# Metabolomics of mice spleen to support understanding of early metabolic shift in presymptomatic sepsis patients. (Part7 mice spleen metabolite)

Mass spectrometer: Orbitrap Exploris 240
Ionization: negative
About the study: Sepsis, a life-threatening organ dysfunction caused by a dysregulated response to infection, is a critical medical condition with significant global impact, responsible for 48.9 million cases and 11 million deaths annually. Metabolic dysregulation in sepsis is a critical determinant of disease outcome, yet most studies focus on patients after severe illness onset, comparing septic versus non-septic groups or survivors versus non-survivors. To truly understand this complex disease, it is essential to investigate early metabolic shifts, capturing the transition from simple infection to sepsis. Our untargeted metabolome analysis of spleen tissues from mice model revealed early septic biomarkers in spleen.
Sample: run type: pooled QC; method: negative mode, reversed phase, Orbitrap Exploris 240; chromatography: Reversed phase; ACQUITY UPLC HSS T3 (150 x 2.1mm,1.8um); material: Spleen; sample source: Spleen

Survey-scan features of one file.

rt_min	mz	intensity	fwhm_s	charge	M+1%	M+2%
4.35	102.949	3.5e5	18	-	-	-
4.35	132.868	2.7e5	6	-	-	-
4.35	336.859	2.2e5	5	1	13	26
4.35	136.910	2.2e5	5	-	-	-
4.35	180.900	2.1e5	4	-	-	-
4.35	170.871	2.0e5	4	-	-	-
4.35	207.837	1.2e5	5	-	-	-
4.35	307.856	1.2e5	6	-	-	-
4.35	256.955	1.1e5	9	-	-	-
4.35	248.887	8.1e4	4	-	-	-
4.35	182.897	7.6e4	4	-	-	-
4.35	138.907	7.6e4	5	-	-	-
4.35	193.877	6.5e4	4	-	-	-
4.35	149.887	5.9e4	4	-	-	-
4.35	197.890	5.9e4	4	-	-	-
4.36	160.842	4.5e5	5	1	3	93
4.36	126.881	2.4e5	5	-	-	-
4.36	134.865	2.4e5	5	-	-	-
4.36	239.903	1.8e5	10	-	-	-
4.36	155.874	1.7e5	5	-	-	-
4.36	128.878	1.6e5	4	-	-	-
4.36	164.836	1.6e5	5	-	-	-
4.36	172.868	1.4e5	5	-	-	-
4.36	183.848	1.3e5	5	-	-	-
4.36	157.872	1.2e5	5	-	-	-
4.36	187.861	1.2e5	5	-	-	-
4.36	238.858	1.0e5	5	-	-	-
4.36	136.863	9.2e4	5	-	-	-
4.36	185.845	9.1e4	5	-	-	-
4.36	189.858	8.9e4	5	-	-	-
4.36	326.830	8.7e4	4	-	-	-
4.36	343.235	7.9e4	3	-	-	-
4.36	153.900	6.5e4	4	-	-	-
4.36	240.855	6.5e4	4	-	-	-
4.36	494.790	5.4e4	5	1	30	30
4.36	92.920	5.4e4	4	-	-	-
4.37	395.241	3.4e5	3	-	-	-
4.37	339.838	7.4e4	7	-	-	-
4.37	137.036	6.2e4	3	-	-	-
4.38	362.042	3.3e5	3	1	14	-
4.38	341.984	3.1e5	2	1	38	65
4.38	352.013	2.9e5	3	-	-	-
4.38	407.009	1.0e5	3	-	-	-
4.38	362.011	8.1e4	3	-	-	-
4.38	354.010	7.4e4	3	-	-	-
4.39	315.204	2.1e5	3	1	10	-
4.39	376.079	1.9e5	3	-	-	-
4.39	317.044	1.8e5	3	-	-	-
4.39	340.076	1.7e5	3	-	-	-
4.39	307.015	1.4e5	3	-	-	-
4.39	524.135	1.3e5	2	-	-	-
4.39	264.057	1.1e5	2	-	-	-
4.39	569.102	7.7e4	3	-	-	-
4.39	401.215	7.5e4	3	-	-	-
4.39	319.045	6.9e4	3	-	-	-
4.39	309.013	5.8e4	3	-	-	-
4.39	325.083	5.7e4	3	-	-	-
4.41	331.112	4.5e5	3	1	14	-
4.41	480.214	3.6e5	3	-	-	-
4.41	345.214	2.6e5	3	1	17	-
4.41	358.047	1.8e5	3	-	-	-
4.41	497.110	1.7e5	3	1	20	-
4.41	218.117	1.7e5	3	-	-	-
4.41	188.941	1.6e5	5	1	19	-
4.41	443.232	1.3e5	3	-	-	-
4.41	632.179	1.2e5	2	-	-	-
4.41	220.129	1.2e5	3	-	-	-
4.41	488.158	1.1e5	3	-	-	-
4.41	452.112	1.1e5	3	-	-	-
4.41	487.082	8.5e4	3	-	-	-
4.41	143.952	7.8e4	4	-	-	-
4.41	157.931	7.7e4	6	-	-	-
4.41	407.157	7.6e4	3	-	-	-
4.41	143.119	7.6e4	3	-	-	-
4.41	425.922	7.1e4	4	-	-	-
4.41	299.919	6.9e4	5	-	-	-
4.41	185.947	6.9e4	10	-	-	-
4.41	312.042	6.7e4	2	-	-	-
4.41	243.116	6.2e4	3	-	-	-
4.41	175.942	6.1e4	11	-	-	-
4.41	245.060	6.0e4	3	-	-	-
4.41	155.119	5.6e4	3	-	-	-
4.41	437.922	5.6e4	3	-	-	-
4.42	325.997	4.3e5	4	1	14	7
4.42	215.104	3.5e5	7	1	9	-
4.42	461.065	3.4e5	3	1	22	-
4.42	506.063	2.0e5	3	-	-	-
4.42	232.931	2.0e5	5	1	9	-
4.42	367.000	2.0e5	3	-	-	-
4.42	460.057	1.6e5	3	-	-	-
4.42	191.020	1.5e5	5	-	-	-
4.42	451.037	1.4e5	3	-	-	-
4.42	305.939	1.4e5	4	-	-	-
4.42	315.968	1.3e5	4	1	9	28
4.42	483.928	1.3e5	3	1	45	-
4.42	334.005	9.7e4	3	-	-	-
4.42	229.937	9.2e4	5	-	-	-
4.42	307.936	8.9e4	3	-	-	-
4.42	383.123	8.8e4	3	-	-	-
4.42	370.994	6.1e4	3	-	-	-
4.42	189.940	5.7e4	5	-	-	-
4.43	324.989	3.8e5	4	-	-	-
4.43	302.136	3.0e5	3	-	-	-
4.43	323.113	2.7e5	2	-	-	-
4.43	229.083	1.2e5	3	-	-	-
4.43	255.110	7.6e4	2	-	-	-
4.43	243.099	7.3e4	13	-	-	-
4.43	401.129	6.5e4	3	-	-	-
4.44	359.230	1.0e5	2	-	-	-
4.45	231.099	3.6e5	4	1	11	-
4.45	349.988	2.7e5	3	-	-	-
4.45	213.088	2.1e5	3	1	13	-
4.45	339.959	1.9e5	3	-	-	-
4.45	329.930	9.3e4	3	-	-	-
4.45	731.383	8.5e4	3	-	-	-
4.45	294.961	8.3e4	3	-	-	-
4.45	116.072	7.1e4	5	-	-	-
4.45	330.938	6.2e4	3	-	-	-
4.45	304.990	5.8e4	3	-	-	-
4.45	331.927	5.5e4	2	-	-	-
4.46	653.317	3.8e5	3	1	31	-
4.46	316.036	1.7e5	3	-	-	-
4.46	217.083	1.7e5	3	-	-	-
4.46	173.093	1.7e5	3	-	-	-
4.46	306.008	1.7e5	3	-	-	-
4.46	125.873	1.0e5	3	-	-	-
4.46	343.210	8.9e4	2	-	-	-
4.46	355.971	8.7e4	3	-	-	-
4.46	308.977	8.6e4	3	-	-	-
4.46	344.953	7.9e4	3	-	-	-
4.46	319.006	7.2e4	3	-	-	-
4.46	317.998	5.8e4	3	-	-	-
4.46	185.057	5.4e4	3	-	-	-
4.47	364.003	3.7e5	3	1	14	-
4.47	353.974	2.4e5	3	-	-	-
4.47	343.946	1.2e5	3	-	-	-
4.47	274.105	1.1e5	4	-	-	-
4.47	408.087	8.6e4	3	-	-	-
4.47	453.084	5.4e4	2	-	-	-
4.48	136.910	1.9e5	7	-	-	-
4.48	126.881	1.7e5	7	-	-	-
4.48	180.900	1.6e5	7	-	-	-
4.48	170.871	1.6e5	7	-	-	-
4.48	155.874	1.5e5	7	-	-	-
4.48	128.878	1.2e5	7	-	-	-
4.48	134.988	7.9e4	12	-	-	-
4.48	238.858	7.3e4	7	-	-	-
4.48	257.914	6.6e4	9	-	-	-
4.48	138.907	6.2e4	7	-	-	-
4.48	248.887	6.0e4	7	-	-	-
4.48	326.830	5.9e4	7	-	-	-
4.48	189.858	5.6e4	7	-	-	-
4.49	316.163	5.0e5	3	1	11	-
4.49	103.040	1.5e5	3	-	-	-
4.49	332.146	1.4e5	3	-	-	-
4.49	258.182	1.1e5	3	-	-	-
4.49	438.213	6.7e4	2	-	-	-
4.51	464.263	5.2e5	3	1	26	-
4.51	665.064	2.2e5	3	1	30	26
4.51	354.178	2.2e5	3	-	-	-
4.51	633.128	6.8e4	3	-	-	-
4.52	247.962	5.2e5	3	1	6	-
4.52	103.040	4.9e5	3	-	-	-
4.52	237.934	4.8e5	3	-	-	-
4.52	227.905	2.8e5	3	-	-	-
4.52	247.094	1.9e5	2	-	-	-
4.52	229.902	1.9e5	3	-	-	-
4.52	239.931	1.6e5	3	-	-	-
4.52	219.009	1.2e5	3	-	-	-
4.52	193.944	1.1e5	3	-	-	-
4.52	203.973	1.0e5	3	-	-	-
4.52	329.220	8.5e4	3	-	-	-
4.52	365.974	7.7e4	3	-	-	-
4.52	260.125	7.7e4	3	-	-	-
4.52	192.936	6.9e4	3	-	-	-
4.52	664.056	5.9e4	3	-	-	-
4.53	160.842	4.3e5	7	-	-	-
4.53	162.839	4.1e5	8	-	-	-
4.53	164.836	1.6e5	7	-	-	-
4.53	183.848	1.2e5	7	-	-	-
4.53	172.868	1.2e5	7	-	-	-
4.53	187.861	1.0e5	7	-	-	-
4.53	185.845	8.1e4	7	-	-	-
4.53	193.877	5.9e4	7	-	-	-
4.53	240.855	5.5e4	6	-	-	-
4.54	456.221	1.7e5	3	1	22	-
4.54	373.209	1.6e5	3	-	-	-
4.54	125.873	1.5e5	6	-	-	-
4.54	244.130	1.2e5	3	-	-	-
4.54	387.225	1.1e5	3	-	-	-
4.54	217.866	1.1e5	5	-	-	-
4.54	127.870	9.6e4	8	-	-	-
4.54	219.845	7.8e4	5	-	-	-
4.54	287.136	6.0e4	3	-	-	-
4.54	423.248	5.5e4	3	-	-	-
4.55	429.247	3.3e5	3	1	24	-
4.55	248.925	1.6e5	4	-	-	-
4.55	344.031	6.5e4	3	-	-	-
4.56	225.897	3.9e5	9	-	-	-
4.56	135.902	3.5e5	9	-	-	-
4.56	296.956	3.2e5	3	-	-	-
4.56	286.141	2.0e5	5	-	-	-
4.56	313.959	1.7e5	3	-	-	-
4.56	402.984	1.6e5	3	-	-	-
4.56	152.023	1.5e5	3	-	-	-
4.56	227.894	1.3e5	9	-	-	-
4.56	286.928	1.3e5	3	-	-	-
4.56	137.899	1.2e5	9	-	-	-
4.56	229.874	1.1e5	9	-	-	-
4.56	276.899	9.6e4	3	-	-	-
4.56	250.951	7.8e4	3	-	-	-
4.56	337.960	7.6e4	3	-	-	-
4.56	364.981	6.6e4	3	-	-	-
4.56	278.896	5.7e4	3	-	-	-
4.57	414.284	1.6e5	3	-	-	-
4.57	239.903	1.5e5	10	-	-	-
4.57	700.383	1.5e5	3	2	57	-
4.57	261.109	6.5e4	3	-	-	-
4.58	288.120	2.0e5	3	-	-	-
4.58	362.051	1.6e5	3	-	-	-
4.58	366.028	9.7e4	3	-	-	-
4.60	308.125	5.2e5	3	-	-	-
4.60	376.057	1.2e5	3	-	-	-
4.60	356.000	1.0e5	4	-	-	-
4.60	215.067	6.3e4	2	-	-	-
4.61	187.109	4.5e5	3	-	-	-
4.61	342.987	4.4e5	3	-	-	-
4.61	359.031	3.4e5	3	-	-	-
4.61	302.045	2.6e5	3	-	-	-
4.61	111.020	2.3e5	3	-	-	-
4.61	383.990	2.0e5	2	1	15	28
4.61	110.025	1.5e5	2	-	-	-
4.61	331.036	1.2e5	3	-	-	-
4.61	459.258	1.1e5	3	-	-	-
4.61	576.020	1.1e5	3	-	-	-
4.61	244.059	1.1e5	3	-	-	-
4.61	153.030	1.1e5	3	-	-	-
4.61	311.050	8.7e4	2	-	-	-
4.61	333.094	8.5e4	3	-	-	-
4.61	203.074	7.4e4	3	-	-	-
4.61	386.241	7.0e4	5	-	-	-
4.61	372.225	6.4e4	3	-	-	-
4.61	381.039	6.3e4	3	-	-	-
4.61	110.976	6.3e4	4	-	-	-
4.61	199.073	6.2e4	2	-	-	-
4.61	152.035	6.2e4	3	-	-	-
4.62	367.927	4.5e5	4	1	15	62
4.62	377.956	4.1e5	4	1	15	28
4.62	540.044	2.5e5	3	-	-	-
4.62	407.052	2.0e5	4	1	22	-
4.62	162.982	1.6e5	8	-	-	-
4.62	488.917	1.4e5	3	-	-	-
4.62	332.958	1.1e5	3	-	-	-
4.62	338.184	1.1e5	3	-	-	-
4.62	329.183	7.7e4	3	-	-	-
4.62	403.904	7.0e4	3	-	-	-
4.62	129.019	5.8e4	4	-	-	-
4.63	275.089	4.5e5	3	1	15	-
4.63	347.109	1.8e5	3	-	-	-
4.63	359.109	1.7e5	3	-	-	-
4.63	343.946	7.5e4	2	-	-	-
4.63	115.040	5.8e4	5	-	-	-
4.64	103.040	2.6e5	4	-	-	-
4.64	364.003	1.1e5	3	-	-	-
4.64	329.220	9.6e4	2	-	-	-
4.65	589.322	9.9e4	3	-	-	-
4.65	429.986	6.1e4	3	-	-	-
4.66	345.039	2.1e5	3	-	-	-
4.66	344.031	2.0e5	3	-	-	-
4.66	201.124	1.2e5	3	-	-	-
4.66	406.093	9.1e4	2	-	-	-
4.66	436.093	9.0e4	3	-	-	-
4.66	334.003	8.3e4	3	-	-	-
4.66	369.979	7.1e4	3	-	-	-
4.66	130.087	6.8e4	3	-	-	-
4.66	347.039	6.1e4	3	-	-	-
4.67	259.094	5.0e5	3	1	11	-
4.67	102.949	3.8e5	9	-	-	-
4.67	302.136	2.3e5	3	-	-	-
4.67	757.914	1.9e5	3	2	64	-
4.67	162.023	1.2e5	3	-	-	-
4.67	286.888	8.2e4	3	-	-	-
4.67	260.940	7.2e4	3	-	-	-
4.67	250.911	7.0e4	3	-	-	-
4.68	403.069	3.1e5	3	-	-	-
4.68	393.040	2.2e5	3	-	-	-
4.68	372.139	1.9e5	3	-	-	-
4.68	383.011	1.2e5	3	-	-	-
4.68	358.071	1.2e5	2	-	-	-
4.69	315.167	1.5e5	3	-	-	-
4.69	332.146	1.2e5	3	-	-	-
4.71	419.990	4.1e5	3	-	-	-
4.71	263.071	3.0e5	3	-	-	-
4.71	245.060	2.9e5	3	-	-	-
4.71	404.205	2.1e5	3	1	17	-
4.71	464.988	2.0e5	3	-	-	-
4.71	565.921	1.5e5	3	-	-	-
4.71	444.930	1.1e5	3	-	-	-
4.71	454.959	9.7e4	3	-	-	-
4.71	247.962	8.4e4	5	-	-	-
4.71	415.145	8.3e4	3	-	-	-
4.71	337.129	7.0e4	3	-	-	-
4.71	446.927	5.5e4	3	-	-	-
4.72	816.436	1.2e5	3	-	-	-
4.72	304.151	1.2e5	3	-	-	-
4.72	237.934	5.6e4	4	-	-	-
4.73	201.088	4.4e5	3	1	8	-
4.73	161.046	3.3e5	3	-	-	-
4.73	213.124	1.9e5	3	-	-	-
4.73	850.947	1.2e5	3	2	112	-
4.73	403.105	8.9e4	3	-	-	-
4.73	331.163	5.8e4	3	-	-	-
4.74	435.221	3.4e5	3	-	-	-
4.74	418.231	2.7e5	3	-	-	-
4.74	372.225	2.6e5	3	-	-	-
4.74	340.199	1.9e5	3	-	-	-
4.74	427.060	1.5e5	3	1	23	19
4.74	261.109	1.4e5	3	-	-	-
4.74	217.083	7.5e4	3	-	-	-
4.74	417.031	6.7e4	3	-	-	-
4.75	345.128	3.5e5	3	-	-	-
4.75	331.060	3.0e5	3	-	-	-
4.75	321.031	2.9e5	3	-	-	-
4.75	381.139	2.6e5	3	-	-	-
4.75	437.089	2.4e5	4	1	24	-
4.75	235.120	2.3e5	3	-	-	-
4.75	330.052	2.1e5	3	-	-	-
4.75	357.008	2.0e5	3	-	-	-
4.75	267.147	2.0e5	3	-	-	-
4.75	475.205	1.9e5	3	-	-	-
4.75	392.091	1.9e5	3	1	23	18
4.75	347.104	1.3e5	3	-	-	-
4.75	348.008	1.3e5	3	-	-	-
4.75	333.060	1.3e5	3	-	-	-
4.75	320.023	1.3e5	3	-	-	-
4.75	257.131	1.1e5	3	-	-	-
4.75	316.152	1.1e5	4	-	-	-
4.75	323.028	9.3e4	3	-	-	-
4.75	471.264	9.2e4	2	-	-	-
4.75	538.022	8.1e4	3	-	-	-
4.75	337.980	7.6e4	3	-	-	-
4.75	232.132	7.4e4	3	-	-	-
4.75	374.062	6.6e4	3	-	-	-
4.76	357.997	4.7e5	3	1	23	15
4.76	379.006	5.7e4	3	-	-	-
4.77	603.338	2.2e5	3	1	36	-
4.77	346.056	1.6e5	2	-	-	-
4.77	497.177	1.0e5	2	-	-	-
4.78	164.836	1.6e5	15	-	-	-
4.78	187.861	1.3e5	15	-	-	-
4.78	485.237	8.2e4	3	-	-	-
4.78	288.156	7.4e4	3	-	-	-
4.78	349.970	6.8e4	4	-	-	-
4.78	240.855	6.4e4	15	-	-	-
4.79	301.131	3.8e5	3	1	28	-
4.79	251.053	2.4e5	3	-	-	-
4.79	274.141	1.6e5	3	-	-	-
4.79	318.167	1.4e5	3	1	17	-
4.79	375.918	1.1e5	4	-	-	-
4.79	339.941	8.8e4	4	-	-	-
4.79	377.915	7.4e4	3	-	-	-
4.81	346.162	1.5e5	3	-	-	-
4.81	420.974	1.2e5	3	-	-	-
4.81	339.838	7.4e4	34	-	-	-
4.82	288.120	1.9e5	3	-	-	-
4.82	240.099	1.4e5	3	-	-	-
4.82	345.178	8.0e4	2	-	-	-
4.82	286.105	7.9e4	3	-	-	-
4.82	354.092	5.9e4	3	-	-	-
4.83	132.868	3.1e5	24	-	-	-
4.83	134.865	2.5e5	17	-	-	-
4.83	244.130	2.1e5	4	1	14	-
4.83	831.423	1.1e5	3	-	-	-
4.83	136.863	9.5e4	17	-	-	-
4.83	286.189	8.3e4	3	-	-	-
4.83	182.897	8.3e4	17	-	-	-
4.83	373.209	7.7e4	3	-	-	-
4.84	135.902	5.0e5	20	-	-	-
4.84	382.173	3.2e5	3	1	15	-
4.84	886.465	2.9e5	3	2	94	-
4.84	215.868	2.9e5	8	-	-	-
4.84	125.873	2.5e5	9	-	-	-
4.84	170.871	2.1e5	21	-	-	-
4.84	217.866	1.8e5	8	-	-	-
4.84	128.878	1.7e5	22	-	-	-
4.84	137.899	1.5e5	20	-	-	-
4.84	197.902	1.1e5	14	-	-	-
4.84	248.887	9.2e4	11	-	-	-
4.84	207.837	7.9e4	7	-	-	-
4.84	231.871	7.6e4	14	-	-	-
4.84	258.916	7.0e4	17	-	-	-
4.84	123.902	5.6e4	11	-	-	-
4.84	402.236	5.5e4	3	-	-	-
4.85	231.099	4.2e5	3	1	11	-
4.85	127.870	1.6e5	14	-	-	-
4.85	199.072	1.2e5	3	-	-	-
4.85	205.840	7.5e4	10	-	-	-
4.85	414.247	7.5e4	3	-	-	-
4.85	599.389	6.3e4	3	-	-	-
4.85	402.113	5.7e4	3	-	-	-
